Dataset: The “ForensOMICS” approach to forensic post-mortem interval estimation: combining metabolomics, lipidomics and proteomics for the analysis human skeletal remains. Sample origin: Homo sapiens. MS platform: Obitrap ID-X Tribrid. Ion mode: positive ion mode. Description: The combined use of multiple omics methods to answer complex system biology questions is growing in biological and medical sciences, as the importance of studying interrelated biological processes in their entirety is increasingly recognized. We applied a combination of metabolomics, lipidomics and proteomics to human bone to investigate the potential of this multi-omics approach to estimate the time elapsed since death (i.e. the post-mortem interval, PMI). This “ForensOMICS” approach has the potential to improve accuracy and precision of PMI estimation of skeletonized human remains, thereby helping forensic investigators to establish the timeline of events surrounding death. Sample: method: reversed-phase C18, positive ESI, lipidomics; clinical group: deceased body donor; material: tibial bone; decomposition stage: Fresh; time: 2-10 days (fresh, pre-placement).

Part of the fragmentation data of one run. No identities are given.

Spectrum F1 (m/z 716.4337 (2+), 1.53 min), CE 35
up to 25%	137.0595 155.0698 221.1377 239.1485 241.2157 283.1745 287.1491 325.5485 327.2013 334.2353 339.2000 371.2286 375.2044 503.3060 699.4797 802.4377 960.4630 1177.6802 1184.5181
over 25%	133.0856 173.4611 177.1119

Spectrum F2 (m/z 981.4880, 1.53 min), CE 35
over 25%	118.0556 127.0857 155.0807 160.9862 171.0759 201.2359 254.3005 258.7448 588.3213 640.6249 939.1344 950.0590

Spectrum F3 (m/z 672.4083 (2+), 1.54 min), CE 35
up to 25%	137.0594 147.3386 147.3475 147.3578 155.0700 173.4561 173.4655 221.1371 239.1485 241.2153 243.1227 283.1744 312.8242 327.2003 331.1735 371.2254 415.2540 871.2142 1192.6952
over 25%	133.0856 177.1120 459.2800

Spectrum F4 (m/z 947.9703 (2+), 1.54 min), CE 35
up to 25%	155.0814 171.0761 208.8661 208.9329 211.5728 237.9394 253.9074 273.3964 284.1232 345.9580 451.2663 588.3597 667.8918 735.0809 784.3681 915.9566 938.9796 939.4572 1145.6962
over 25%	173.4566 173.4661 947.9773

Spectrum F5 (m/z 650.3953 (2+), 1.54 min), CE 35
up to 25%	131.0700 137.0593 155.0701 173.4668 195.1226 199.0959 221.1378 239.1484 243.1223 283.1748 287.1479 327.2016 331.1750 371.2280 415.2549 419.2281 587.3250 633.3672 1089.6383
over 25%	133.0856 173.4579 177.1118

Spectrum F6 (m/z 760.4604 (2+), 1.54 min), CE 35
up to 25%	131.0699 155.0810 171.0759 199.0963 212.1383 221.1381 241.2161 248.5592 254.1152 283.1746 325.8925 327.2006 412.1493 459.2805 503.3094 547.3311 743.5128 751.8254 1264.3739
over 25%	133.0856 173.4610 177.1118

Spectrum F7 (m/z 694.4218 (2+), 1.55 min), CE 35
up to 25%	127.0866 131.0699 137.0598 155.0702 195.1219 199.0966 221.1389 226.1558 239.1485 243.1221 283.1749 287.1485 327.2014 371.2281 375.2019 415.2539 419.2279 463.2524 781.4331
over 25%	133.0856 173.4625 177.1120

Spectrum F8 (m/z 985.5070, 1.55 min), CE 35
up to 25%	101.8562 108.0452 113.9150 115.0863 127.0861 129.1016 227.0749 240.1334 504.8668 785.3680 874.7890
over 25%	171.0765 985.4964

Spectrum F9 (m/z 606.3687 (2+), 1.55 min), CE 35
up to 25%	111.0438 131.0702 155.0702 175.0966 195.1223 199.0965 221.1378 239.1488 243.1224 283.1746 287.1485 327.2017 331.1755 371.2272 415.2540 463.2543 589.3405 719.4003 957.5477
over 25%	133.0856 173.4599 177.1118

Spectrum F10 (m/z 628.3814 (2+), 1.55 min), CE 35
up to 25%	137.0596 155.0701 173.4496 173.4556 173.4710 195.1222 239.1489 241.2158 283.1748 287.1481 327.2013 331.1759 371.2276 375.2026 419.2280 611.3560 611.4310 611.8542
over 25%	133.0856 173.4643 177.1119 415.2538

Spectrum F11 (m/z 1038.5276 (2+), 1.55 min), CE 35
up to 25%	168.0852 169.1333 169.7958 171.0762 174.7217 211.0274 221.3065 226.1185 242.1495 365.4959 408.4899 871.4460 886.4883 1409.4231 1558.4863
over 25%	173.4607 1038.5303

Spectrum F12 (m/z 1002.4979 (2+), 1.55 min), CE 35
up to 25%	171.0762 181.0823 240.1342 245.1629 432.2801 439.0712 457.9414 563.6783 823.9016
over 25%	173.4561 173.4659

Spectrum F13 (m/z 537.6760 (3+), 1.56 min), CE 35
up to 25%	138.9015 142.8848 155.0989 163.7627 195.0224 236.3631 240.8948 243.1515 251.6649 363.7128 506.5226 679.4103 716.7775 803.3846 1198.2311 1210.5750
over 25%	173.4568 173.4662 177.1118 199.1250 221.1380 283.1757

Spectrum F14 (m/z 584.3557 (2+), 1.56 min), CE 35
up to 25%	155.0697 173.4667 195.1218 199.0964 239.1484 243.1218 283.1749 287.1484 327.2004 331.1747 375.2018 385.2063 415.2542 567.3286 567.4079 567.4479 869.4935
over 25%	133.0856 173.4574 177.1118 241.2160 371.2281

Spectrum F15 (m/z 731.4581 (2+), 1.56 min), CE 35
up to 25%	127.0866 131.0701 155.0813 171.0761 175.0960 212.1393 221.1379 226.1176 229.6515 283.1756 309.1894 313.9166 332.7768 385.5974 547.3304 715.5206 722.8828 1005.6216 1225.7495
over 25%	133.0856 173.4627 177.1118

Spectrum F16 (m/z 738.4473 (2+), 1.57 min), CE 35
up to 25%	127.0862 155.0701 155.0811 169.1331 171.0761 233.8245 256.2445 283.1747 293.9680 307.8220 309.5229 327.2008 344.6806 415.2520 463.2543 665.7884 675.4944 939.1270 997.8948
over 25%	133.0856 173.4580 177.1116

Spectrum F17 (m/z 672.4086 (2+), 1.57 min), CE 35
up to 25%	127.0863 129.1019 134.0889 155.0811 169.1330 171.0754 173.4544 197.1278 226.1179 239.1485 283.1745 287.1490 327.2013 375.2005 459.2791 460.2823 609.3040 943.0883 1191.5353
over 25%	133.0856 173.4639 177.1117

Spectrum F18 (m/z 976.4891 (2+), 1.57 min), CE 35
up to 25%	155.0809 173.8700 226.1175 242.1493 339.2026 471.3759 600.0830 636.3471 737.8751 930.4584 1076.5624
over 25%	173.4635 912.4572

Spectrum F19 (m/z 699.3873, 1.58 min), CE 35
over 25%	86.0604 86.0967 89.0600 120.0812 127.0871 128.0710 129.1030 133.0862 143.0822 155.0823 169.1341 171.0774 184.9940 226.0221 226.1194 254.1137 255.1339 312.1562 341.1837 401.0951 512.0002 524.6362

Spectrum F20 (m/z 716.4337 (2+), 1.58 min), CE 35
up to 25%	127.0862 128.0705 155.0811 177.1119 216.4226 226.1185 243.1219 283.1748 426.5023 463.2507 463.3136 503.3063 547.7348 564.8008 866.6677 876.2496 878.4838 935.5038 943.1102 1066.6445
over 25%	133.0856 173.4612

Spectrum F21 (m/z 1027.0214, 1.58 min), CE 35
up to 25%	120.0804 143.0015 154.8770 171.0760 225.2626
over 25%	127.0863 129.1020 133.0788 143.0811 212.2252 318.9235 378.0956 382.3788 598.2924 656.5682 727.1032 1027.0267

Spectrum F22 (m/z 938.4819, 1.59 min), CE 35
up to 25%	108.0683 115.9334 115.9375 129.1019 136.1550 171.0762 190.1574 208.7974 268.1277 319.0641 354.8111 416.1994 527.8911 644.8115 679.3159 827.8858
over 25%	938.4940

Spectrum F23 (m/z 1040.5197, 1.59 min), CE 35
up to 25%	105.1356 120.0804 127.0860 129.1023 155.0811 171.0763 177.2251 207.9879 215.8744 226.1175 321.9002 723.6212
over 25%	1040.5226

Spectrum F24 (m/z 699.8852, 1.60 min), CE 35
over 25%	83.9929 86.0602 86.0968 127.0870 129.1024 140.8238 157.0813 181.0694 187.9956 282.1458 345.7232 440.8727 624.5700

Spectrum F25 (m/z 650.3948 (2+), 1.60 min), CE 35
up to 25%	126.9544 127.0865 131.0703 151.7092 155.0813 182.0943 195.1228 239.1489 250.2205 255.3405 285.8537 293.2050 327.2003 335.6835 369.7256 535.1497 633.3619 718.6373 818.6814
over 25%	133.0856 173.4613 177.1118

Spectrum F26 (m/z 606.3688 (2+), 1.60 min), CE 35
up to 25%	111.0439 137.0592 155.0702 173.4680 195.1219 239.1485 283.1748 287.1494 327.2019 366.0427 371.2261 375.2030 415.2522 472.2262 589.3409 604.6885 654.5590 829.3859 977.6816
over 25%	133.0856 173.4589 177.1117

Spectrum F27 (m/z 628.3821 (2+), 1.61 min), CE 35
up to 25%	137.0595 171.0756 173.2977 192.5382 212.1389 221.1376 239.1487 241.2164 283.1735 287.1479 327.2015 420.2296 429.2321 481.2412 543.2998 611.4367 773.9938 1035.3104
over 25%	133.0856 173.4599 177.1118 415.2537

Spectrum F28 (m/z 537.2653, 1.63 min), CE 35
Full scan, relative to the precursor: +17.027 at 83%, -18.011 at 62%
over 25%	72.0806 86.0597 86.0963 89.0595 127.0862 128.0705 129.1019 133.0856 155.0811 169.0966 171.0761 181.0604 212.1391 225.1233 242.1491 247.9513 296.1237 339.2026 452.3430 466.1941 519.2603 537.2665

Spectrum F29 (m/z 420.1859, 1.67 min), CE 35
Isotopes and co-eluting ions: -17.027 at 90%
up to 25%	70.0649 103.0862 120.0803 129.1022 149.0229 161.8672 167.0550 224.0643 241.8039 264.1308 275.0674 278.1104 293.2284 306.8165 308.7883 315.3329 320.1226 321.1243 328.2650 374.1807 392.1923
over 25%	420.1890

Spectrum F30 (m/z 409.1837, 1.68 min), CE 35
up to 25%	70.0650 76.9705 100.0386 140.0682 349.1490 370.0591
over 25%	409.1842

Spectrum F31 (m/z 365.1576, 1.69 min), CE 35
up to 25%	70.0650 98.0599 126.0547 182.8403 203.0535 239.1030
over 25%	365.1589

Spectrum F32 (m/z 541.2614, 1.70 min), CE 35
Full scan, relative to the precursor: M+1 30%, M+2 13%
up to 25%	72.0805 86.0598 86.0962 89.0596 97.0203 127.0865 128.0700 129.1020 130.0973 133.0858 143.0817 156.0423 171.0762 187.0249 242.1495 328.2054 379.3876
over 25%	541.2603

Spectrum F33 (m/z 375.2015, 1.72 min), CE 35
up to 25%	70.0649 72.0805 84.0807 86.0963 115.0860 120.0803 128.0698 129.1019 141.0172 160.1076 200.1370 214.8502 219.1107 221.0891 276.1325 278.1120 306.1065
over 25%	375.2009

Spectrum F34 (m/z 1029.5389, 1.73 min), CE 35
up to 25%	105.9708 119.1343 124.9009 137.8650 171.0763 177.8179 184.0319 199.9575 219.7847 346.2734 431.4318 496.2415 606.0467
over 25%	1029.5376

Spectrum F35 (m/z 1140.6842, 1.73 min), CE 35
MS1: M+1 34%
over 25%	127.0346 133.0855 158.0942 439.1537 549.0552 560.3972 680.9745

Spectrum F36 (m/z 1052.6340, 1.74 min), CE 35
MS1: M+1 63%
over 25%	105.0696 119.9792 121.0644 121.9934 133.0858 156.9032 191.7750 193.9388 194.2119 195.8214 360.0504 496.9707 1005.1208

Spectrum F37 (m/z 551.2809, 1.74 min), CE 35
over 25%	77.9008 108.9250 128.0702 132.8708 184.0728 253.1175 310.1397 334.1418 335.8399 423.2274 434.2002 455.1298

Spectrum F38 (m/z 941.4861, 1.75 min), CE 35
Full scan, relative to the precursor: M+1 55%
up to 25%	96.0383 100.9975 104.9271 329.3761 766.6954
over 25%	941.4844

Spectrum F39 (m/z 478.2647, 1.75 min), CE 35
over 25%	70.0649 89.0595 124.0096 128.0701 140.0685 144.1171 185.8535 329.7034 418.1770 428.1933 478.2655

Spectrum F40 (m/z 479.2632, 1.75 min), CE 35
over 25%	70.0649 79.0529 105.0698 109.0089 196.7718 365.9836 419.2254 479.2607

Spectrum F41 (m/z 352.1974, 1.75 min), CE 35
over 25%	70.0649 82.0877 86.0597 127.0864 219.1781 224.2763 292.1264 352.2000

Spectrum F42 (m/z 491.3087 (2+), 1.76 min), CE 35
up to 25%	131.0854 147.0800 147.3529 147.3625 165.0905 173.4589 177.1117 221.1382 225.1271 269.1533 474.1474 547.3320 843.4918 861.5251
over 25%	105.0696 121.0645 133.0856 860.5195

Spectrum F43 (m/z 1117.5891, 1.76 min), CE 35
up to 25%	128.1346 152.9021 161.1580 208.7693 254.9703 348.1063 423.9345 517.6753 771.1649 1038.4528 1068.2863
over 25%	1117.5869

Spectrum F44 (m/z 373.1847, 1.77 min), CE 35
up to 25%	115.0864 116.9549 129.1020 133.0997 358.9053
over 25%	70.0650 72.0806 86.0962 128.0704 373.1861

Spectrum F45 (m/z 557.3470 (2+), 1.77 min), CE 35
up to 25%	131.0698 131.0854 147.0800 155.0988 221.1384 225.1271 327.2004 371.2294 372.2327 406.1068 541.4416 601.3977 740.4653 1030.8876 1049.8539
over 25%	105.0696 121.0645 133.0856 173.4605 177.1117 380.1031 992.5964

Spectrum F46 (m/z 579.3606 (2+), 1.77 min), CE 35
up to 25%	147.0803 147.3384 147.3484 147.3684 199.1246 265.1637 269.1529 319.5252 478.1165 480.2558 1102.2726 1155.7964
over 25%	121.0645 133.0856 147.3578 173.4554 173.4649 177.1120 221.1384 225.1269 579.3687 1036.6206

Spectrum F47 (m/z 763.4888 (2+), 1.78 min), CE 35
up to 25%	133.0856 173.4569 173.4664 177.1118 225.1271 228.2030 283.1755 375.2017 1282.7568
over 25%	227.2003

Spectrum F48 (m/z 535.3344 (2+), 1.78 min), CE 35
up to 25%	104.1384 132.5531 135.1838 141.5699 177.0381 177.1120 180.6627 184.0732 221.1380 243.1521 243.8081 265.6226 269.1535 384.1056 750.7900 948.5712 1009.7603 1029.4188
over 25%	105.0696 121.0646 133.0856 173.4631

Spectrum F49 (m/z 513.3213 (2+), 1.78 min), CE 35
up to 25%	147.0801 165.0905 177.1119 221.1382 252.8481 269.1531 327.2013 328.2039 428.6477 496.3907 556.2088 883.7490 905.5425 927.9080 932.0168 957.8036 986.0203
over 25%	105.0696 121.0645 133.0856 173.4611 904.5435

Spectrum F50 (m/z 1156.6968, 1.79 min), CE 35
over 25%	133.0857 133.0910 147.8628 190.9621 192.1897 225.1270 235.0290 354.7962 373.2177 509.6569 937.8804 1156.7032

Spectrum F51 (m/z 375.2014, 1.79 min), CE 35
up to 25%	64.9040 70.0648 72.0806 86.0963 108.8573 120.0803 132.8726 141.0507 172.9610 330.7992
over 25%	129.1020 375.2033

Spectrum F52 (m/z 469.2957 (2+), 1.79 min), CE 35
up to 25%	121.0645 147.0801 147.3464 147.3569 165.0907 173.4596 177.1118 225.1277 269.1530 283.1749 284.1782 452.3660 591.3597 799.4648 817.4987
over 25%	105.0696 133.0856 816.4941

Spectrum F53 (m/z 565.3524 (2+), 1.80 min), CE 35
up to 25%	106.0730 121.0644 131.0851 147.0801 173.4661 177.1118 212.1387 221.1379 223.1113 227.1999 251.1435 269.1533 353.2169 373.2172 826.4379 904.5433 991.5806
over 25%	133.0856 173.4566 225.1271 1008.6078 1009.6112

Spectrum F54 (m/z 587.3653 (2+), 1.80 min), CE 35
up to 25%	121.0644 131.0853 149.0958 173.4665 177.1117 221.1379 227.2001 251.1427 269.1530 373.2164 525.3526 526.8174 773.4739 948.5720 1035.6075 1118.0764
over 25%	133.0856 147.0801 173.4569 225.1270 1052.6338 1053.6392

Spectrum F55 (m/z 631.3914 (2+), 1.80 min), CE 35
up to 25%	121.0644 131.0852 221.1375 223.1114 265.1637 269.1536 338.6671 373.2157 373.2406 492.7465 1036.6193 1123.6566 1141.6890 1250.4313
over 25%	133.0856 147.0800 173.4556 173.4652 177.1118 225.1271 227.2001 1140.6848

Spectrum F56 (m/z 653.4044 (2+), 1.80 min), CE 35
up to 25%	121.0644 147.0801 147.3466 147.3569 147.3665 147.3764 173.4561 173.4652 177.1119 199.1249 225.1271 251.1429 269.1529 287.1505 373.2158 872.5414 1045.6044 1080.6422 1197.9147
over 25%	133.0856 227.2003 1184.7117

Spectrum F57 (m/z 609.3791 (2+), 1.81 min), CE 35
up to 25%	147.0800 173.4666 177.1118 199.1250 221.1380 243.1505 269.1534 313.1810 373.2166 489.2827 496.8024 609.3743 992.5935 1079.6371 1080.6459 1097.6609
over 25%	121.0644 133.0856 173.4572 225.1268 227.2002 1096.6599

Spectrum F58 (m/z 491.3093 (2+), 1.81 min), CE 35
up to 25%	147.3434 147.3529 147.3631 147.3728 147.3827 177.1119 214.3829 221.1374 225.1269 269.1534 430.1192 438.2227 466.8209 474.1479 503.3044 843.4999 861.5233
over 25%	105.0696 121.0645 133.0856 173.4624 860.5194

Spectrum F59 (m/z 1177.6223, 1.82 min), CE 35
up to 25%	114.8925 130.8505 151.9929 153.0459 158.1007 228.8696 258.8031 308.3134 727.4186 727.6494 742.8054 1139.5500
over 25%	1177.6239

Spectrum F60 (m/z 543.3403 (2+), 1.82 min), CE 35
up to 25%	121.0645 133.0856 147.0803 147.3572 173.4561 173.4655 177.1118 225.1272 860.5172 947.5547 965.5862
over 25%	105.0696 964.5811

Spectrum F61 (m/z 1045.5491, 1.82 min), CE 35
up to 25%	107.9942 124.0511 129.1251 442.0555 493.4400 1034.7428
over 25%	1045.5469

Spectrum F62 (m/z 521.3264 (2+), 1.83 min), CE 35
up to 25%	121.0644 133.0857 147.0803 173.4617 225.1271 903.5289 921.5594
over 25%	105.0696 920.5554

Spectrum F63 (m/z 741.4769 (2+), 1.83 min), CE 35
up to 25%	133.0856 147.3596 173.4597 177.1120 228.2036 1221.6980
over 25%	227.2003
